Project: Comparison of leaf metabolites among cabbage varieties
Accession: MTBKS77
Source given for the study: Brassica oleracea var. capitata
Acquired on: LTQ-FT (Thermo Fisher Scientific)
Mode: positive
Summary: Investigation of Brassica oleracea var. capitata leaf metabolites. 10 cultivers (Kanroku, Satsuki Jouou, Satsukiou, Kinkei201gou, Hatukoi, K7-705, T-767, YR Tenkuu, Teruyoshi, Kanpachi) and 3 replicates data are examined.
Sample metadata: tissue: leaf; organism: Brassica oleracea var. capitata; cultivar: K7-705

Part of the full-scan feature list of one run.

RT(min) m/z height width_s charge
23.29 772.227 7.4e4 11 1
23.32 531.170 1.9e6 10 1
23.32 235.180 3.5e5 25 1
23.32 1061.335 1.1e5 8 1
23.32 1285.404 7.0e4 7 1
23.34 1107.368 6.3e4 10 1
23.37 336.108 6.0e5 11 1
23.37 353.134 4.2e5 13 1
23.39 378.035 4.7e5 29 -
23.39 688.234 1.6e5 9 1
23.39 671.208 1.1e5 9 -
23.39 944.382 8.7e4 11 1
23.39 336.105 8.7e4 11 -
23.39 336.100 7.7e4 11 1
23.42 353.131 6.9e4 16 -
23.47 526.142 8.7e4 10 -
23.59 235.180 3.3e5 20 -
23.59 380.032 1.4e5 190 1
23.64 501.160 2.6e5 10 1
23.64 742.255 1.6e5 10 1
23.78 235.180 3.4e5 10 -
23.88 405.059 8.1e4 8 1
23.93 524.126 6.6e4 10 -
23.96 422.087 1.0e5 9 -
24.08 531.170 1.1e5 9 1
24.17 235.180 3.5e5 22 -
24.17 380.032 1.5e5 36 -
24.17 379.038 7.2e4 110 -
24.23 457.206 1.1e5 10 1
24.32 235.180 3.5e5 27 -
24.52 501.093 1.9e5 9 1
24.65 178.035 1.1e5 11 -
24.97 380.032 1.4e5 53 1
25.00 235.180 3.4e5 22 1
25.08 236.184 7.0e4 12 -
25.20 737.229 1.1e6 10 1
25.20 978.323 2.8e5 10 1
25.20 737.193 1.4e5 10 1
25.54 235.180 4.0e5 35 -
25.54 707.218 2.1e5 11 1
25.54 948.314 6.5e4 11 1
25.54 266.232 6.4e4 251 -
25.54 469.353 6.2e4 39 -
25.73 737.228 6.9e4 21 -
25.78 236.184 7.0e4 14 -
25.84 379.038 7.4e4 92 1
25.96 235.180 3.6e5 8 1
26.01 533.065 1.2e5 8 1
26.10 469.353 6.3e4 46 -
26.33 379.038 7.3e4 89 -
26.39 235.180 3.6e5 26 -
26.70 737.228 1.5e5 11 1
26.87 236.184 7.6e4 9 -
26.93 236.184 7.9e4 46 -
26.93 469.353 6.4e4 24 -
27.04 236.184 7.1e4 8 -
27.30 235.180 3.6e5 54 -
27.30 469.353 6.0e4 36 -
27.45 235.180 3.7e5 12 -
27.50 810.415 2.4e5 2178 -
27.95 380.032 1.6e5 224 1
27.95 236.184 8.7e4 75 -
28.01 236.184 7.7e4 10 -
28.01 379.038 7.7e4 71 1
28.04 469.353 6.5e4 57 -
28.56 236.184 9.2e4 38 -
29.13 235.180 3.7e5 10 1
29.36 810.917 2.1e5 2191 -
29.42 609.256 8.2e4 1023 -
29.59 235.180 3.9e5 29 -
29.59 469.353 6.3e4 51 -
29.81 236.184 8.3e4 14 -
29.90 235.180 3.8e5 22 -
29.93 610.283 2.1e5 1451 -
30.01 811.418 9.2e4 1882 -
30.42 609.280 6.8e5 2058 -
30.42 378.035 5.7e5 617 1
30.42 235.180 4.0e5 17 -
30.59 235.180 3.8e5 8 -
30.73 376.034 1.2e5 1545 -
30.79 235.180 4.1e5 14 -
30.90 236.184 8.2e4 7 -
30.99 235.180 4.0e5 8 1
31.22 235.180 3.9e5 18 -
31.52 235.180 4.0e5 26 1
31.83 236.184 9.1e4 26 -
31.92 469.353 7.6e4 224 1
32.29 236.184 9.5e4 35 -
32.44 235.183 6.5e4 9 -
32.63 380.032 1.6e5 11 -
32.69 235.180 4.1e5 48 -
32.78 236.184 9.8e4 22 -
32.99 236.184 9.4e4 18 -
33.30 379.038 8.2e4 172 1
33.40 235.180 4.1e5 11 -
33.49 380.032 1.7e5 85 -
33.67 235.180 4.2e5 29 -
33.83 316.284 1.8e5 9 1
33.92 378.035 5.6e5 26 -
33.95 236.184 9.2e4 15 -
34.17 469.353 7.1e4 196 -
34.23 235.180 4.3e5 13 -
34.23 380.032 1.7e5 13 1
34.35 378.035 5.5e5 30 -
34.35 236.184 1.0e5 37 -
34.38 380.032 1.7e5 13 -
34.42 236.184 8.1e4 9 -
34.54 726.359 1.2e5 328 1
34.54 236.184 9.0e4 7 -
34.69 235.180 4.5e5 37 1
34.78 380.032 1.8e5 20 -
34.88 228.196 7.7e4 13 -
35.06 318.300 1.4e5 7 1
35.12 378.035 5.8e5 35 -
35.30 235.180 4.6e5 28 -
35.43 378.035 6.0e5 26 -
35.55 235.180 4.4e5 13 -
35.61 379.038 9.0e4 134 -
35.64 540.612 1.2e5 762 -
35.68 380.032 1.9e5 57 -
35.74 540.946 9.0e4 105 -
35.77 236.184 9.8e4 13 -
35.86 377.041 1.2e5 848 -
35.96 235.180 4.5e5 8 -
35.96 677.374 3.2e5 12 1
35.96 694.401 2.2e5 12 1
35.96 659.364 7.3e4 10 -
36.02 380.032 1.8e5 17 -
36.06 378.035 6.4e5 44 -
36.06 235.180 4.8e5 17 1
36.09 376.042 6.2e4 51 -
36.18 380.032 1.8e5 11 1
36.37 235.180 4.7e5 7 -
36.37 380.032 1.7e5 9 -
36.37 387.179 1.2e5 7 -
36.39 378.035 5.9e5 20 -
36.42 266.232 1.6e5 12 1
36.45 404.206 4.0e5 10 1
36.45 387.180 3.3e5 8 1
36.45 790.380 1.7e5 10 1
36.45 762.211 1.2e5 14 1
36.45 995.454 8.8e4 13 1
36.45 621.354 6.2e4 11 1
36.45 249.206 6.0e4 20 -
36.50 266.232 1.7e5 16 -
36.53 504.259 1.2e5 14 1
36.55 253.085 2.3e6 4 -
36.55 639.258 1.6e5 8 1
36.61 253.081 9.1e5 8 1
36.61 253.088 7.1e5 6 -
36.61 253.091 1.8e5 11 -
36.63 253.082 1.4e6 13 1
36.66 253.085 7.8e6 8 1
36.66 505.164 1.7e6 10 1
36.66 294.112 1.1e5 8 -
36.66 937.559 9.4e4 10 1
36.69 378.035 6.3e5 13 1
36.69 726.360 1.4e5 186 1
36.69 253.078 7.8e4 16 -
36.89 378.035 5.8e5 13 -
36.95 380.032 1.8e5 33 1
36.95 518.324 9.4e4 10 -
37.15 380.032 1.8e5 16 1
37.18 476.277 8.1e4 7 1
37.24 235.180 4.8e5 37 -
37.30 378.035 6.1e5 27 -
37.30 469.353 6.5e4 35 -
37.33 380.032 1.7e5 11 -
37.48 253.086 7.9e4 9 1
37.51 380.032 1.8e5 11 1
37.54 518.324 2.3e5 13 1
37.54 236.184 1.0e5 11 -
37.76 378.035 6.2e5 19 -
37.76 235.180 5.0e5 33 -
37.76 380.032 1.8e5 11 1
37.76 377.041 1.3e5 52 -
38.13 378.035 6.2e5 28 -
38.19 380.032 1.9e5 26 1
38.26 236.184 1.2e5 101 -
38.26 379.038 9.2e4 96 -
38.35 380.032 1.8e5 11 -
38.45 236.184 1.0e5 11 -
38.48 378.035 6.2e5 11 -
38.48 1118.723 2.3e5 913 -
38.51 380.032 1.9e5 7 1
38.51 377.041 1.1e5 26 -
38.70 378.035 6.2e5 17 1
38.82 236.184 1.2e5 60 -
38.86 378.035 6.3e5 14 -
38.89 236.184 1.1e5 12 -
38.95 380.032 1.9e5 29 -
39.05 236.184 9.0e4 8 -
39.11 378.035 6.2e5 8 -
39.14 377.041 1.2e5 71 -
39.27 378.035 6.1e5 15 1
39.27 235.180 5.1e5 88 -
39.53 378.035 6.2e5 13 -
39.53 380.032 1.9e5 15 1
39.75 378.035 6.4e5 10 -
39.88 235.180 5.3e5 36 1
39.91 380.032 1.9e5 31 -
39.94 520.340 1.2e5 11 1
39.94 379.038 1.0e5 40 1
39.98 1119.727 1.8e5 897 -
40.01 376.038 7.4e5 1499 -
40.04 378.035 6.3e5 23 -
40.17 235.180 5.1e5 15 -
40.20 380.032 1.9e5 8 1
40.33 378.035 6.3e5 35 -
40.39 235.180 5.0e5 9 1
40.39 380.032 2.0e5 20 -
40.44 415.207 7.0e4 14 -
40.47 415.211 8.6e5 13 1
40.47 432.238 8.4e5 13 1
40.47 846.444 3.4e5 13 1
40.47 1023.486 1.2e5 13 1
40.47 649.385 8.4e4 13 1
40.47 376.305 6.8e4 11 1
40.51 235.180 5.4e5 47 1
40.51 790.243 2.4e5 16 1
40.51 532.290 2.0e5 18 1
40.51 446.253 6.2e4 14 1
40.66 380.032 1.8e5 7 -
40.88 599.409 6.6e4 14 1
40.91 236.184 9.7e4 14 -
40.95 378.035 6.3e5 15 -
41.01 377.041 1.2e5 70 -
41.04 380.032 1.9e5 27 -
41.10 284.331 8.6e4 10 -
41.14 378.035 6.6e5 25 1
41.14 377.041 1.3e5 60 -
41.20 236.184 1.1e5 92 -
41.23 380.032 1.9e5 23 -
41.29 454.293 1.4e5 11 1
41.45 379.038 9.2e4 32 -
41.83 496.340 1.7e5 13 1
41.89 378.035 6.7e5 39 -
41.89 235.180 5.5e5 41 -
42.02 235.180 5.4e5 7 1
42.04 379.038 9.0e4 13 -
42.17 235.180 5.3e5 9 -
42.17 834.522 6.8e4 313 1
42.30 235.180 5.5e5 43 1
42.48 236.184 1.2e5 73 -
42.61 377.041 1.3e5 34 -
42.61 379.038 9.5e4 32 -
42.67 380.032 2.0e5 75 -
42.73 377.041 1.2e5 17 -
42.73 778.539 1.0e5 128 1
42.80 833.519 1.2e5 369 -
42.92 380.032 1.9e5 13 -
42.92 236.184 1.2e5 20 -
43.14 236.184 1.1e5 11 -
43.14 573.488 6.2e4 465 -
43.20 376.038 7.7e5 167 1
43.32 378.035 6.9e5 98 1
43.35 235.180 5.6e5 28 1
43.41 380.032 2.0e5 24 -
43.44 376.038 7.8e5 18 -
43.44 235.180 5.9e5 28 1
43.69 380.032 1.9e5 13 1
43.78 685.480 4.5e5 578 -
43.81 377.041 1.4e5 41 -
43.81 236.184 1.2e5 28 -
43.96 235.180 5.6e5 9 -
44.05 954.616 6.9e4 64 -
44.08 235.180 5.7e5 27 1
44.08 377.041 1.4e5 33 -
44.08 613.483 9.3e4 64 -
44.21 376.038 8.3e5 68 -
44.21 378.035 7.3e5 51 -
44.21 380.032 2.1e5 37 -
44.21 686.484 1.7e5 568 -
44.21 687.496 1.2e5 561 -
44.27 236.184 1.2e5 13 -
44.30 712.500 9.2e4 499 -
44.51 235.180 5.3e5 9 -
44.51 1120.730 6.4e4 719 -
44.63 378.035 7.2e5 49 1
44.63 236.184 1.3e5 31 -
44.63 726.508 8.1e4 473 -
44.66 377.041 1.3e5 29 -
44.75 380.032 2.0e5 35 -
44.78 235.180 6.1e5 13 -
44.78 709.481 2.0e5 574 1
44.78 711.496 1.5e5 572 -
44.81 716.568 1.1e5 76 1
44.99 380.032 2.1e5 9 1
45.02 702.507 1.5e5 693 -
45.17 236.184 1.3e5 27 -
45.29 380.032 2.1e5 33 -
45.29 236.184 1.0e5 11 -
45.41 235.179 1.1e5 15 -
45.47 236.184 1.0e5 5 -
45.60 235.180 5.4e5 9 -
45.66 379.038 1.0e5 58 -
45.69 380.032 2.0e5 7 1
45.72 707.465 1.9e5 415 -
45.78 378.035 7.3e5 59 1
45.78 235.180 5.8e5 13 1
45.78 377.041 1.3e5 49 -
45.93 540.612 9.4e4 162 -
46.02 235.180 5.6e5 18 -
46.08 379.038 1.0e5 26 -
46.24 380.032 2.0e5 9 -
46.27 377.041 1.3e5 13 -
46.45 378.035 6.9e5 7 -
46.54 235.180 5.8e5 17 -
46.70 235.180 5.4e5 7 1
46.82 236.184 1.3e5 55 -
46.88 724.492 7.5e4 404 -
46.94 235.180 6.0e5 15 -
47.09 756.555 6.7e4 114 1
47.12 235.180 5.9e5 13 -
47.21 380.032 2.3e5 86 -
47.21 379.038 9.9e4 7 -
47.21 708.468 8.4e4 415 -
47.30 236.184 1.4e5 46 -
47.30 379.038 1.0e5 20 -
47.34 377.041 1.4e5 73 -
47.49 235.180 6.3e5 31 1
47.70 379.038 1.0e5 9 -
47.77 236.184 1.3e5 18 -
47.98 235.180 6.0e5 18 1
48.01 716.568 3.0e5 56 1
48.04 378.035 7.8e5 133 1
48.04 377.041 1.3e5 26 1
48.13 236.184 1.3e5 75 -
48.16 376.038 8.8e5 274 -
48.57 380.032 2.2e5 34 1
48.69 377.041 1.4e5 22 -
48.85 380.032 2.0e5 24 -
48.97 379.038 1.1e5 71 -
49.00 235.180 6.0e5 18 1
49.11 377.041 1.3e5 25 -
49.29 235.180 5.9e5 10 -
49.38 236.184 1.5e5 8 -
49.38 377.041 1.4e5 15 -
49.43 378.035 7.4e5 71 -
49.43 235.180 6.1e5 22 1
49.43 403.233 3.9e5 12 1
49.43 425.215 7.4e4 10 -
49.46 380.032 2.2e5 46 -
49.57 764.531 9.2e4 29 1
49.57 585.451 7.8e4 25 1
49.74 377.041 1.3e5 15 -
49.77 235.180 6.1e5 17 -
49.77 379.038 1.1e5 17 -
49.88 236.184 1.4e5 35 -
50.02 236.184 1.1e5 9 -
50.14 377.041 1.4e5 16 -
50.21 235.180 6.0e5 16 -
50.21 379.038 1.1e5 27 -
50.33 235.180 6.6e5 13 -
50.33 732.562 6.3e5 28 1
50.33 377.041 1.5e5 13 -
50.45 378.035 8.7e5 40 1
50.57 236.184 1.5e5 22 -
50.75 235.180 6.1e5 10 -
50.83 377.041 1.5e5 15 -
50.83 379.038 1.1e5 27 -
50.89 235.180 6.5e5 7 1
51.12 378.035 8.1e5 38 -
51.23 235.180 7.0e5 21 1
51.23 377.041 1.6e5 26 -
51.23 336.326 7.1e4 14 1
51.26 378.035 8.9e5 16 1
51.29 732.562 3.8e5 28 1
51.44 379.038 1.1e5 9 -
51.47 236.184 1.3e5 7 -
51.50 378.044 9.7e4 60 -
51.52 377.041 1.6e5 14 -
51.58 378.035 9.1e5 10 1
51.61 235.180 7.2e5 13 -
51.69 378.035 8.8e5 6 -
51.71 391.284 1.1e5 10 1
51.79 376.038 1.1e6 241 1
51.79 380.032 2.7e5 68 1
51.79 842.673 1.4e5 57 1
51.85 391.284 1.0e5 26 -
51.88 235.180 7.5e5 13 1
51.88 380.032 2.6e5 62 -
52.01 378.035 8.8e5 11 1
52.01 235.180 7.0e5 10 -
52.14 236.184 1.3e5 9 -
52.22 378.035 8.4e5 14 -
52.51 607.292 1.8e6 26 1
52.54 1123.680 8.0e5 394 -
52.54 378.035 7.4e5 26 -
52.54 235.180 6.6e5 12 1
52.63 236.184 1.4e5 7 1
52.68 1124.684 5.2e5 440 1
52.68 379.038 1.0e5 16 -
52.70 377.041 1.3e5 20 -
52.87 235.180 6.4e5 20 1
52.87 1139.655 1.6e5 444 -
52.95 378.035 7.2e5 39 1
52.95 377.041 1.4e5 10 -
53.07 1140.658 1.2e5 396 -
53.20 726.361 6.9e4 143 -
